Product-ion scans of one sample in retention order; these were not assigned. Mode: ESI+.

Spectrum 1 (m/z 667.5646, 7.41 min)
173.129 (int. 0.05) 213.165 (int. 0.06) 245.152 (int. 0.06) 247.168 (int. 0.08) 273.184 (int. 0.08) 355.263 (int. 1.00) 356.210 (int. 0.05) 356.268 (int. 0.21) 664.466 (int. 0.15) 664.519 (int. 0.47) 664.590 (int. 0.16) 665.443 (int. 0.05) 665.519 (int. 0.16) 665.598 (int. 0.06)

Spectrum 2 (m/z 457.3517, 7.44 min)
165.058 (int. 0.03) 179.106 (int. 0.04) 181.084 (int. 0.04) 183.062 (int. 0.03) 193.085 (int. 0.06) 209.078 (int. 0.05) 267.079 (int. 0.03) 309.167 (int. 0.03) 325.158 (int. 0.03) 454.346 (int. 0.04) 457.350 (int. 1.00)

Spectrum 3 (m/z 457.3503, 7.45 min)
177.090 (int. 0.03) 181.089 (int. 0.05) 183.064 (int. 0.05) 197.078 (int. 0.03) 211.092 (int. 0.03) 295.154 (int. 0.05) 455.232 (int. 0.03) 455.328 (int. 0.03) 457.351 (int. 1.00)

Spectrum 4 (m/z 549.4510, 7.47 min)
208.101 (int. 0.18) 293.130 (int. 0.25) 298.343 (int. 0.34) 546.407 (int. 1.00) 547.343 (int. 0.24) 547.397 (int. 0.65) 549.450 (int. 0.97)

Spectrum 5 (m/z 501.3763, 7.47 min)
181.086 (int. 0.05) 183.060 (int. 0.03) 195.099 (int. 0.03) 197.079 (int. 0.03) 209.078 (int. 0.04) 223.093 (int. 0.04) 237.110 (int. 0.04) 249.188 (int. 0.03) 499.385 (int. 0.07) 501.377 (int. 1.00)

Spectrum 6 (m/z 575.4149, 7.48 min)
179.069 (int. 0.02) 193.084 (int. 0.02) 251.119 (int. 0.02) 253.176 (int. 0.06) 329.161 (int. 0.02) 572.510 (int. 0.02) 573.400 (int. 0.03) 573.445 (int. 0.02) 573.486 (int. 0.03) 575.412 (int. 1.00)

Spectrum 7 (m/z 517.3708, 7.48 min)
181.082 (int. 0.05) 183.058 (int. 0.04) 211.095 (int. 0.03) 223.064 (int. 0.14) 225.060 (int. 0.06) 233.114 (int. 0.02) 515.361 (int. 0.03) 515.449 (int. 0.06) 517.371 (int. 1.00)

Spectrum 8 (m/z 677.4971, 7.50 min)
251.126 (int. 0.23) 252.127 (int. 0.02) 365.194 (int. 0.22) 366.197 (int. 0.03) 391.281 (int. 0.02) 413.344 (int. 0.01) 449.360 (int. 0.09) 450.365 (int. 0.03) 465.312 (int. 0.01) 547.390 (int. 0.01) 563.429 (int. 0.24) 564.431 (int. 0.08) 565.436 (int. 0.02) 677.496 (int. 1.00)

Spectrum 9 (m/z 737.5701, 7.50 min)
164.080 (int. 0.03) 195.099 (int. 0.02) 261.114 (int. 0.04) 305.214 (int. 0.03) 351.188 (int. 0.03) 398.311 (int. 0.04) 455.314 (int. 0.87) 456.316 (int. 0.27) 457.327 (int. 0.04) 473.326 (int. 0.07) 735.480 (int. 0.02) 735.543 (int. 0.03) 737.573 (int. 1.00)

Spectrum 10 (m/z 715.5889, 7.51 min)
199.150 (int. 0.06) 209.134 (int. 0.05) 211.146 (int. 0.06) 213.167 (int. 0.06) 245.152 (int. 0.14) 319.242 (int. 0.16) 337.251 (int. 0.31) 338.254 (int. 0.07) 355.263 (int. 0.30) 356.266 (int. 0.09) 397.312 (int. 1.00) 398.314 (int. 0.32) 399.315 (int. 0.08) 415.324 (int. 0.05)

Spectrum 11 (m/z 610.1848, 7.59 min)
149.045 (int. 0.15) 167.055 (int. 0.19) 221.084 (int. 0.19) 239.095 (int. 0.45) 267.000 (int. 0.13) 281.051 (int. 0.13) 285.010 (int. 0.44) 299.060 (int. 0.39) 300.063 (int. 0.11) 355.070 (int. 1.00) 356.071 (int. 0.34) 357.068 (int. 0.24) 415.038 (int. 0.12) 418.997 (int. 0.18)

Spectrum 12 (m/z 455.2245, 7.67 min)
181.082 (int. 0.42) 193.082 (int. 1.00) 209.080 (int. 0.75) 221.117 (int. 0.33) 237.111 (int. 0.52) 253.140 (int. 0.33) 265.104 (int. 0.50) 267.118 (int. 0.44) 453.232 (int. 0.43) 453.276 (int. 0.64)

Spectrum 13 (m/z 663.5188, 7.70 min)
207.066 (int. 0.02) 331.223 (int. 0.03) 395.280 (int. 0.08) 409.293 (int. 0.03) 423.306 (int. 0.05) 433.331 (int. 0.04) 447.343 (int. 0.03) 461.354 (int. 0.03) 465.361 (int. 0.03) 475.378 (int. 0.03) 489.390 (int. 0.05) 495.264 (int. 0.03) 661.513 (int. 0.04) 663.518 (int. 1.00)

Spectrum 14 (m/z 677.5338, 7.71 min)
195.101 (int. 0.03) 263.165 (int. 0.02) 279.198 (int. 0.02) 295.152 (int. 0.03) 321.132 (int. 0.02) 409.289 (int. 0.09) 410.301 (int. 0.04) 423.309 (int. 0.10) 424.305 (int. 0.02) 465.356 (int. 0.06) 475.376 (int. 0.03) 479.363 (int. 0.04) 675.522 (int. 0.03) 677.532 (int. 1.00)

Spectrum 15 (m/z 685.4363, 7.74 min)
685.436 (int. 1.00)

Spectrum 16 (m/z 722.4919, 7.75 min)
439.207 (int. 0.06) 495.266 (int. 0.36) 496.269 (int. 0.12) 551.329 (int. 0.37) 552.332 (int. 0.14) 553.338 (int. 0.02) 607.392 (int. 0.36) 608.394 (int. 0.14) 609.400 (int. 0.03) 663.454 (int. 0.22) 664.457 (int. 0.09) 665.459 (int. 0.03) 685.436 (int. 1.00) 686.440 (int. 0.20)

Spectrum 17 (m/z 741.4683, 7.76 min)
439.203 (int. 0.18) 495.266 (int. 0.82) 496.270 (int. 0.30) 497.279 (int. 0.04) 551.328 (int. 1.00) 552.333 (int. 0.40) 553.336 (int. 0.09) 607.392 (int. 0.94) 608.397 (int. 0.33) 609.397 (int. 0.08) 663.455 (int. 0.55) 664.458 (int. 0.30) 665.464 (int. 0.06) 685.434 (int. 0.05)

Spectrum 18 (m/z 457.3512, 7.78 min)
163.073 (int. 0.04) 181.083 (int. 0.05) 195.098 (int. 0.05) 255.122 (int. 0.04) 455.336 (int. 0.04) 457.351 (int. 1.00)

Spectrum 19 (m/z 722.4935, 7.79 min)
439.206 (int. 0.21) 440.203 (int. 0.05) 495.270 (int. 0.82) 496.272 (int. 0.28) 551.332 (int. 1.00) 552.336 (int. 0.36) 553.333 (int. 0.04) 607.392 (int. 0.86) 608.396 (int. 0.26) 609.403 (int. 0.07) 663.454 (int. 0.50) 664.458 (int. 0.24) 685.437 (int. 0.53) 686.440 (int. 0.17)

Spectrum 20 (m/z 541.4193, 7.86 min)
164.078 (int. 0.06) 177.094 (int. 0.07) 197.077 (int. 0.08) 209.078 (int. 0.09) 229.116 (int. 0.11) 251.127 (int. 0.05) 279.121 (int. 0.06) 295.152 (int. 0.08) 357.275 (int. 1.00) 358.278 (int. 0.24) 371.287 (int. 0.06) 372.290 (int. 0.07) 539.293 (int. 0.06) 541.420 (int. 0.17)

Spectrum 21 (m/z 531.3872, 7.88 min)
177.086 (int. 0.02) 181.081 (int. 0.03) 197.077 (int. 0.02) 209.082 (int. 0.02) 267.126 (int. 0.02) 269.140 (int. 0.02) 347.186 (int. 0.02) 529.367 (int. 0.04) 531.390 (int. 1.00)

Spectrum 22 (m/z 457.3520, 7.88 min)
181.080 (int. 0.03) 207.103 (int. 0.03) 209.078 (int. 0.06) 237.112 (int. 0.04) 455.341 (int. 0.03) 457.350 (int. 1.00)

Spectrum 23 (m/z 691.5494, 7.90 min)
209.080 (int. 0.02) 255.116 (int. 0.02) 291.157 (int. 0.02) 383.235 (int. 0.05) 423.309 (int. 0.07) 437.326 (int. 0.09) 475.375 (int. 0.03) 479.373 (int. 0.04) 480.373 (int. 0.03) 489.391 (int. 0.03) 493.380 (int. 0.03) 507.403 (int. 0.06) 689.538 (int. 0.02) 691.550 (int. 1.00)

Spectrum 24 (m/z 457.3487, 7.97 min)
177.087 (int. 0.04) 181.085 (int. 0.04) 197.078 (int. 0.06) 207.098 (int. 0.05) 209.078 (int. 0.06) 237.110 (int. 0.04) 455.331 (int. 0.04) 457.348 (int. 1.00)

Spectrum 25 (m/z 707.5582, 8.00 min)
395.255 (int. 0.35) 396.258 (int. 0.10) 397.265 (int. 0.01) 705.528 (int. 0.01) 707.557 (int. 1.00)

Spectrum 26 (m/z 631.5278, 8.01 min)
181.080 (int. 0.02) 235.128 (int. 0.02) 255.119 (int. 0.02) 313.168 (int. 0.02) 313.208 (int. 0.03) 321.240 (int. 0.10) 327.142 (int. 0.02) 327.225 (int. 0.02) 573.450 (int. 0.02) 595.468 (int. 0.03) 628.533 (int. 0.02) 629.361 (int. 0.02) 629.538 (int. 0.04) 631.526 (int. 1.00)

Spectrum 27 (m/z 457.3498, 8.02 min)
179.066 (int. 0.04) 209.079 (int. 0.05) 295.152 (int. 0.03) 455.261 (int. 0.05) 457.350 (int. 1.00)

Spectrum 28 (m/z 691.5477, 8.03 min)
291.121 (int. 0.04) 295.149 (int. 0.04) 419.311 (int. 0.04) 423.308 (int. 0.05) 437.330 (int. 0.12) 461.365 (int. 0.04) 475.374 (int. 0.06) 479.372 (int. 0.08) 688.564 (int. 0.04) 691.548 (int. 1.00)

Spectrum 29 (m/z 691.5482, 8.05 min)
177.113 (int. 0.02) 193.086 (int. 0.03) 419.315 (int. 0.04) 423.310 (int. 0.06) 424.314 (int. 0.02) 437.327 (int. 0.11) 461.360 (int. 0.02) 475.370 (int. 0.03) 479.371 (int. 0.06) 493.388 (int. 0.08) 494.391 (int. 0.03) 507.402 (int. 0.05) 689.453 (int. 0.02) 691.549 (int. 1.00)

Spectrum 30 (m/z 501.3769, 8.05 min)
181.083 (int. 0.09) 197.081 (int. 0.06) 205.077 (int. 0.05) 237.110 (int. 0.06) 239.088 (int. 0.03) 255.117 (int. 0.04) 295.155 (int. 0.04) 501.377 (int. 1.00)

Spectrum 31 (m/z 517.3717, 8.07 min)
271.114 (int. 0.03) 515.358 (int. 0.07) 515.398 (int. 0.06) 517.371 (int. 1.00)

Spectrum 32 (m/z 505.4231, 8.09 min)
293.164 (int. 0.04) 445.263 (int. 0.05) 502.380 (int. 0.30) 503.270 (int. 0.04) 503.367 (int. 0.25) 505.422 (int. 1.00)

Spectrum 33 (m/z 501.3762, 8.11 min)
209.073 (int. 0.04) 333.203 (int. 0.04) 499.215 (int. 0.07) 501.377 (int. 1.00)

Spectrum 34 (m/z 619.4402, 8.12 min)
324.332 (int. 0.03) 415.981 (int. 0.03) 475.995 (int. 0.03) 477.989 (int. 0.04) 540.006 (int. 0.08) 558.009 (int. 0.04) 617.323 (int. 0.03) 617.376 (int. 0.03) 617.435 (int. 0.05) 617.512 (int. 0.14) 619.436 (int. 1.00)

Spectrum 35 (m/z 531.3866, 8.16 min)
197.076 (int. 0.02) 223.099 (int. 0.02) 237.110 (int. 0.03) 347.291 (int. 0.06) 529.336 (int. 0.02) 529.389 (int. 0.03) 529.424 (int. 0.03) 531.385 (int. 1.00)

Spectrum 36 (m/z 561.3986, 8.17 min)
195.100 (int. 0.06) 209.082 (int. 0.05) 247.167 (int. 0.03) 559.305 (int. 0.03) 559.380 (int. 0.05) 561.395 (int. 1.00)

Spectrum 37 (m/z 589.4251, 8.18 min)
197.076 (int. 0.07) 255.121 (int. 0.04) 307.226 (int. 0.06) 308.295 (int. 0.07) 333.168 (int. 0.04) 349.159 (int. 0.04) 587.417 (int. 0.05) 587.464 (int. 0.05) 587.523 (int. 0.05) 589.426 (int. 1.00)

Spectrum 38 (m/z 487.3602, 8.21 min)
295.151 (int. 0.02) 429.296 (int. 0.02) 485.345 (int. 0.08) 487.361 (int. 1.00)

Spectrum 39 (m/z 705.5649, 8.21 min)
151.143 (int. 0.04) 237.111 (int. 0.04) 329.158 (int. 0.04) 349.194 (int. 0.04) 397.270 (int. 0.04) 419.315 (int. 0.04) 437.326 (int. 0.12) 451.338 (int. 0.14) 475.378 (int. 0.03) 493.382 (int. 0.06) 507.397 (int. 0.04) 703.584 (int. 0.16) 705.566 (int. 1.00)

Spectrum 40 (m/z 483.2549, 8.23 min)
165.050 (int. 0.49) 177.087 (int. 0.45) 180.075 (int. 0.46) 181.083 (int. 0.79) 193.083 (int. 0.49) 237.108 (int. 0.65) 253.103 (int. 0.49) 309.134 (int. 0.49) 481.253 (int. 1.00)

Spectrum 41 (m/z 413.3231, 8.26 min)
179.101 (int. 0.05) 181.084 (int. 0.05) 209.077 (int. 0.06) 255.124 (int. 0.05) 411.269 (int. 0.05) 413.323 (int. 1.00)

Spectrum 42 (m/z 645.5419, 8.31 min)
165.088 (int. 0.07) 195.100 (int. 0.06) 221.113 (int. 0.05) 319.181 (int. 0.05) 327.227 (int. 0.18) 353.228 (int. 0.08) 531.432 (int. 0.06) 587.498 (int. 0.05) 609.477 (int. 0.07) 610.490 (int. 0.06) 642.592 (int. 0.07) 643.530 (int. 0.11) 643.592 (int. 0.08) 645.542 (int. 1.00)

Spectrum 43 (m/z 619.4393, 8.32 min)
197.080 (int. 0.04) 295.223 (int. 0.05) 324.329 (int. 0.03) 336.324 (int. 0.12) 353.353 (int. 0.11) 354.352 (int. 0.05) 477.991 (int. 0.03) 540.010 (int. 0.08) 558.008 (int. 0.04) 616.533 (int. 0.04) 617.424 (int. 0.04) 617.501 (int. 0.03) 617.548 (int. 0.03) 619.438 (int. 1.00)

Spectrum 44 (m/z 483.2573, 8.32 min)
163.075 (int. 0.33) 179.108 (int. 0.32) 181.081 (int. 0.35) 209.081 (int. 0.76) 235.127 (int. 0.74) 237.113 (int. 1.00) 251.126 (int. 0.46) 253.106 (int. 0.35) 295.153 (int. 0.44) 481.233 (int. 0.71) 481.459 (int. 0.36)

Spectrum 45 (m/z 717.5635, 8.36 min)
165.055 (int. 0.05) 714.650 (int. 0.08) 717.568 (int. 1.00)

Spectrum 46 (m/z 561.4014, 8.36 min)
255.122 (int. 0.04) 291.229 (int. 0.03) 308.295 (int. 0.03) 559.296 (int. 0.03) 559.377 (int. 0.07) 559.448 (int. 0.04) 561.397 (int. 1.00)

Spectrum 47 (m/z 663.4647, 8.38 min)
197.075 (int. 0.07) 209.081 (int. 0.07) 607.399 (int. 0.05) 660.526 (int. 0.06) 661.376 (int. 0.04) 661.457 (int. 0.05) 661.543 (int. 0.11) 663.467 (int. 1.00)

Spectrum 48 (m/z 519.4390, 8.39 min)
163.072 (int. 0.04) 197.076 (int. 0.02) 277.143 (int. 0.03) 291.162 (int. 0.03) 319.150 (int. 0.02) 333.165 (int. 0.03) 459.272 (int. 0.03) 517.286 (int. 0.07) 517.371 (int. 1.00) 519.439 (int. 0.37)

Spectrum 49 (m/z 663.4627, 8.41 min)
197.078 (int. 0.05) 295.153 (int. 0.05) 337.162 (int. 0.04) 369.193 (int. 0.04) 661.463 (int. 0.06) 661.542 (int. 0.05) 663.466 (int. 1.00)

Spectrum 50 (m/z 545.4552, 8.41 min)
181.084 (int. 0.51) 195.100 (int. 0.42) 197.079 (int. 0.45) 234.183 (int. 1.00) 235.130 (int. 0.53) 235.185 (int. 0.41) 364.147 (int. 0.43) 543.322 (int. 0.49) 543.389 (int. 0.72) 543.444 (int. 0.56) 543.478 (int. 0.53)

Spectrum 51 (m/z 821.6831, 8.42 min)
195.097 (int. 0.02) 221.113 (int. 0.03) 819.593 (int. 0.02) 821.684 (int. 1.00)

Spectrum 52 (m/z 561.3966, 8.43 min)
177.090 (int. 0.03) 179.068 (int. 0.04) 181.082 (int. 0.03) 197.081 (int. 0.03) 209.079 (int. 0.04) 226.217 (int. 0.08) 248.196 (int. 0.04) 282.275 (int. 0.07) 501.387 (int. 0.04) 558.443 (int. 0.03) 559.370 (int. 0.04) 559.431 (int. 0.04) 559.468 (int. 0.04) 561.396 (int. 1.00)

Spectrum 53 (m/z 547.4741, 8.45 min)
195.096 (int. 0.04) 545.402 (int. 1.00) 547.471 (int. 0.30)

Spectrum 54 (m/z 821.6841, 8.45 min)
295.114 (int. 0.04) 819.631 (int. 0.04) 821.682 (int. 1.00)

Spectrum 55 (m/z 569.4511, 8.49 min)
163.075 (int. 0.02) 181.081 (int. 0.04) 195.097 (int. 0.03) 197.076 (int. 0.03) 257.152 (int. 0.14) 357.274 (int. 1.00) 358.276 (int. 0.25) 359.278 (int. 0.03) 569.449 (int. 0.17)

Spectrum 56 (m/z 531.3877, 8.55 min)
209.080 (int. 0.04) 283.261 (int. 0.04) 529.354 (int. 0.03) 531.387 (int. 1.00)

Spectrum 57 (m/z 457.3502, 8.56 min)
197.080 (int. 0.04) 457.352 (int. 1.00)

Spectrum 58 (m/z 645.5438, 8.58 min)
195.103 (int. 0.01) 329.154 (int. 0.01) 335.218 (int. 0.01) 337.164 (int. 0.01) 603.496 (int. 0.08) 604.497 (int. 0.02) 605.492 (int. 0.01) 642.381 (int. 0.01) 643.424 (int. 0.01) 643.503 (int. 0.01) 643.566 (int. 0.01) 643.599 (int. 0.01) 645.543 (int. 1.00)

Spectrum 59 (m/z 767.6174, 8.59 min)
195.100 (int. 0.02) 209.079 (int. 0.02) 455.313 (int. 0.92) 456.270 (int. 0.02) 456.318 (int. 0.25) 457.320 (int. 0.06) 473.326 (int. 0.09) 765.531 (int. 0.06) 765.630 (int. 0.03) 767.617 (int. 1.00)

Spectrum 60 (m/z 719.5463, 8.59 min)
251.123 (int. 0.11) 252.129 (int. 0.03) 293.176 (int. 0.31) 294.174 (int. 0.05) 365.198 (int. 0.04) 407.245 (int. 0.10) 408.245 (int. 0.04) 451.344 (int. 0.04) 507.422 (int. 0.05) 563.429 (int. 0.14) 564.428 (int. 0.04) 677.492 (int. 0.05) 717.580 (int. 0.05) 719.547 (int. 1.00)

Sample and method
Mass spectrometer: maXis
Study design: Synthetic mixtures of acyl esters were made by esterification with fatty acids of different chain lengths and analysed by LC-MS/MS to create reference MS/MS spectra. These spectra support reverse metabolomics searches of public data. No biological comparison is designed.
Run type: standard
Method: LC-MS/MS, maXis Q-ToF, positive mode
Material: synthetic acyl ester mixture with fatty acid C20:0
Study: Synthetic mixtures of acyl esters
